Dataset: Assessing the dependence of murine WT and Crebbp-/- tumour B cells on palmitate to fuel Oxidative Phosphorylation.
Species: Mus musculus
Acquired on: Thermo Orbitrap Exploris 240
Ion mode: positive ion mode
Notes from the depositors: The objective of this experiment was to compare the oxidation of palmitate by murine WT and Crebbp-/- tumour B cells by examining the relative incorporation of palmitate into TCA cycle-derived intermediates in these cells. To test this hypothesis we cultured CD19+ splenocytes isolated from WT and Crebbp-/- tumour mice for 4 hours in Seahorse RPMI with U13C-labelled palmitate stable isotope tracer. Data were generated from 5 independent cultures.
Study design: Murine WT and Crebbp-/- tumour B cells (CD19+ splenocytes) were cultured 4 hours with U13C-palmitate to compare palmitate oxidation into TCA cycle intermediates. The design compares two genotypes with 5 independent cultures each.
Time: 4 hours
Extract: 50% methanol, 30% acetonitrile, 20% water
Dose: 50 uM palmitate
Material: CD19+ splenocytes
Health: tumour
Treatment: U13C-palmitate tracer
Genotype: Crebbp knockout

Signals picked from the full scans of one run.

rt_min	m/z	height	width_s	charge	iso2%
19.41	291.127	7.6e4	86	-	-
19.44	232.112	4.5e5	11	1	-
19.44	274.274	1.6e5	12	1	-
19.51	85.076	5.7e5	4	-	-
19.51	103.087	4.2e5	4	-	-
19.51	212.099	1.6e5	4	-	-
19.51	119.082	1.5e5	5	-	-
19.52	98.071	2.8e5	8	-	-
19.54	400.888	7.1e4	42	-	-
19.59	85.076	5.5e5	4	-	-
19.59	103.087	3.2e5	4	-	-
19.65	369.348	9.7e4	16	1	-
19.65	329.280	9.6e4	48	1	-
19.65	322.910	5.4e4	38	-	-
19.72	103.087	7.5e5	4	-	-
19.72	98.071	5.8e5	4	-	-
19.72	101.071	2.1e5	4	-	-
19.72	124.087	2.0e5	5	-	-
19.72	110.071	8.5e4	6	-	-
19.72	87.055	7.6e4	4	-	-
19.73	104.071	1.1e6	11	-	-
19.73	194.085	4.5e5	6	-	-
19.76	212.090	7.0e4	15	-	-
19.80	95.061	6.6e5	115	-	-
19.80	214.253	6.5e4	69	-	-
19.86	103.087	8.0e5	4	-	-
19.86	98.071	5.3e5	5	-	-
19.86	101.071	2.1e5	5	-	-
19.86	124.087	1.8e5	4	-	-
19.86	122.071	1.0e5	6	-	-
19.86	110.071	9.2e4	6	-	-
19.86	87.055	8.9e4	5	-	-
19.86	126.103	8.8e4	6	-	-
19.86	97.076	7.0e4	7	-	-
19.89	276.108	7.9e4	82	-	-
19.94	112.087	9.0e5	106	-	-
19.97	194.085	4.6e5	9	-	-
20.02	172.072	9.0e4	10	-	-
20.04	103.087	5.5e5	4	-	-
20.04	98.071	4.7e5	4	-	-
20.04	124.087	2.3e5	9	-	-
20.04	101.071	2.0e5	4	-	-
20.04	212.098	1.8e5	8	-	-
20.04	110.071	9.6e4	9	-	-
20.08	194.085	4.7e5	4	-	-
20.11	85.076	6.7e5	4	-	-
20.11	98.071	4.3e5	4	-	-
20.11	103.087	2.6e5	4	-	-
20.13	194.085	4.9e5	10	-	-
20.13	212.100	1.3e5	8	-	-
20.13	242.284	5.9e4	59	-	-
20.19	85.076	1.0e6	4	-	-
20.19	98.071	4.3e5	4	-	-
20.19	103.087	4.0e5	4	-	-
20.19	124.087	1.8e5	4	-	-
20.19	195.123	8.0e4	40	-	-
20.26	98.071	2.6e5	4	-	-
20.26	124.087	1.1e5	4	-	-
20.27	85.076	6.9e5	3	-	-
20.27	103.087	2.7e5	3	-	-
20.34	85.076	5.4e5	4	-	-
20.34	103.087	2.5e5	4	-	-
20.34	124.087	1.1e5	4	-	-
20.38	194.085	5.1e5	10	-	-
20.42	85.076	3.5e5	4	-	-
20.42	103.087	1.4e5	4	-	-
20.43	258.097	1.0e5	134	-	-
20.45	234.077	1.0e6	13	-	-
20.51	125.082	8.5e4	11	-	-
20.54	103.087	7.5e5	4	-	-
20.54	98.071	4.5e5	7	-	-
20.54	119.082	4.4e5	6	-	-
20.54	101.071	2.6e5	8	-	-
20.54	110.071	1.8e5	6	-	-
20.54	122.071	1.3e5	4	-	-
20.54	126.103	7.8e4	6	-	-
20.54	97.076	7.5e4	13	-	-
20.54	87.055	7.3e4	9	-	-
20.54	86.084	7.3e4	11	-	-
20.54	115.087	6.9e4	11	-	-
20.54	140.082	6.6e4	5	-	-
20.54	76.039	6.2e4	11	-	-
20.56	194.085	5.4e5	8	-	-
20.65	85.076	9.4e5	3	-	-
20.65	98.071	4.0e5	3	-	-
20.65	124.087	2.6e5	7	-	-
20.67	194.085	5.8e5	13	-	-
20.67	172.072	8.8e4	22	-	-
20.76	85.076	8.7e5	4	-	-
20.76	103.087	4.2e5	4	-	-
20.76	124.087	9.6e4	4	-	-
20.76	195.123	9.1e4	31	-	-
20.84	85.076	8.4e5	4	-	-
20.84	98.071	5.2e5	4	-	-
20.84	103.087	3.3e5	4	-	-
20.84	124.087	2.5e5	4	-	-
20.86	151.123	2.1e5	85	-	-
20.92	85.076	1.2e6	6	-	-
20.92	98.071	3.5e5	8	-	-
20.92	124.087	2.0e5	4	-	-
20.95	103.087	5.5e5	5	-	-
20.95	110.071	1.1e5	10	-	-
20.95	122.071	9.4e4	12	-	-
20.97	212.088	8.1e4	42	-	-
20.98	137.107	5.0e5	105	-	-
20.98	212.099	2.3e5	4	-	-
20.98	212.103	1.0e5	4	-	-
21.00	234.077	1.1e6	31	-	-
21.00	195.123	8.4e4	12	-	-
21.05	219.174	2.5e5	28	1	-
21.17	103.087	5.1e5	3	-	-
21.17	98.071	3.1e5	4	-	-
21.17	124.087	1.7e5	5	-	-
21.17	101.071	1.7e5	4	-	-
21.17	298.347	1.0e5	27	-	-
21.19	85.076	1.1e6	3	-	-
21.19	172.072	8.7e4	8	-	-
21.19	122.071	7.8e4	6	-	-
21.25	85.076	4.9e5	4	-	-
21.25	103.087	2.1e5	4	-	-
21.27	212.089	1.1e5	25	-	-
21.29	194.085	5.8e5	22	-	-
21.29	212.089	8.5e4	26	-	-
21.29	97.992	6.8e4	6	-	-
21.32	195.123	9.7e4	19	-	-
21.33	100.075	1.2e5	7	-	-
21.36	85.076	9.4e5	4	-	-
21.36	103.087	5.0e5	4	-	-
21.36	98.071	2.9e5	4	-	-
21.36	101.071	1.9e5	4	-	-
21.36	212.103	1.0e5	5	-	-
21.36	122.071	8.2e4	8	-	-
21.36	97.076	5.4e4	8	-	-
21.44	195.123	8.0e4	8	-	-
21.47	194.085	6.6e5	15	-	-
21.51	85.076	1.2e6	4	-	-
21.51	98.071	6.8e5	4	-	-
21.51	103.087	5.5e5	5	-	-
21.51	124.087	2.9e5	6	-	-
21.51	101.071	1.6e5	4	-	-
21.52	212.089	8.9e4	17	-	-
21.55	195.123	8.2e4	7	-	-
21.58	98.071	5.0e5	7	-	-
21.63	103.087	6.9e5	4	-	-
21.63	124.087	2.3e5	7	-	-
21.63	101.071	1.7e5	7	-	-
21.63	110.071	1.1e5	8	-	-
21.63	122.071	1.0e5	7	-	-
21.65	195.123	8.1e4	8	-	-
21.66	172.072	8.6e4	9	-	-
21.74	112.087	8.6e5	7	-	-
21.76	194.085	5.7e5	8	-	-
21.81	85.076	7.2e5	4	-	-
21.81	194.085	6.1e5	4	-	-
21.81	103.087	4.6e5	5	-	-
21.82	215.094	6.0e4	25	-	-
21.85	212.098	2.3e5	3	-	-
21.89	85.076	4.1e5	4	-	-
21.89	103.087	2.8e5	4	-	-
21.93	195.123	9.4e4	16	-	-
21.98	194.085	6.7e5	10	-	-
22.00	212.099	2.2e5	7	-	-
22.01	85.076	8.6e5	3	-	-
22.01	103.087	5.0e5	3	-	-
22.01	98.071	3.7e5	3	-	-
22.01	124.087	1.8e5	4	-	-
22.08	95.061	6.8e5	50	-	-
22.14	85.076	9.5e5	4	-	-
22.14	103.087	5.2e5	4	-	-
22.14	98.071	4.2e5	4	-	-
22.20	103.087	8.6e5	4	-	-
22.20	98.071	7.4e5	4	-	-
22.20	124.087	2.4e5	6	-	-
22.20	101.071	2.0e5	4	-	-
22.20	126.103	8.3e4	4	-	-
22.25	195.123	9.1e4	18	-	-
22.28	103.087	7.2e5	3	-	-
22.28	98.071	4.0e5	4	-	-
22.28	124.087	1.8e5	4	-	-
22.28	101.071	1.6e5	4	-	-
22.30	212.098	3.2e5	9	-	-
22.31	215.094	6.7e4	35	-	-
22.34	194.085	6.8e5	8	-	-
22.42	112.087	1.0e6	44	-	-
22.42	85.076	9.2e5	4	-	-
22.42	103.087	5.8e5	4	-	-
22.42	98.071	2.7e5	4	-	-
22.42	101.071	1.5e5	4	-	-
22.42	124.087	8.9e4	4	-	-
22.42	140.082	5.3e4	5	-	-
22.44	212.090	1.4e5	55	-	-
22.45	195.123	8.9e4	11	-	-
22.50	212.088	1.6e5	22	-	-
22.50	100.077	1.3e5	5	-	-
22.52	194.085	7.7e5	9	-	-
22.55	212.100	1.5e5	7	-	-
22.61	95.061	6.5e5	9	-	-
22.63	195.123	8.8e4	10	-	-
22.65	194.085	6.9e5	5	-	-
22.66	85.076	7.1e5	5	-	-
22.66	103.087	4.7e5	5	-	-
22.66	98.071	2.0e5	6	-	-
22.66	101.071	1.4e5	4	-	-
22.73	85.076	3.0e5	4	-	-
22.73	103.087	2.4e5	4	-	-
22.74	212.090	1.0e5	7	-	-
22.81	195.123	9.3e4	10	-	-
22.85	103.087	9.8e5	4	-	-
22.85	98.071	6.3e5	4	-	-
22.85	101.071	2.2e5	4	-	-
22.85	124.087	2.1e5	5	-	-
22.87	195.123	8.6e4	4	-	-
22.88	171.116	6.3e4	9	-	-
22.92	212.099	3.1e5	6	-	-
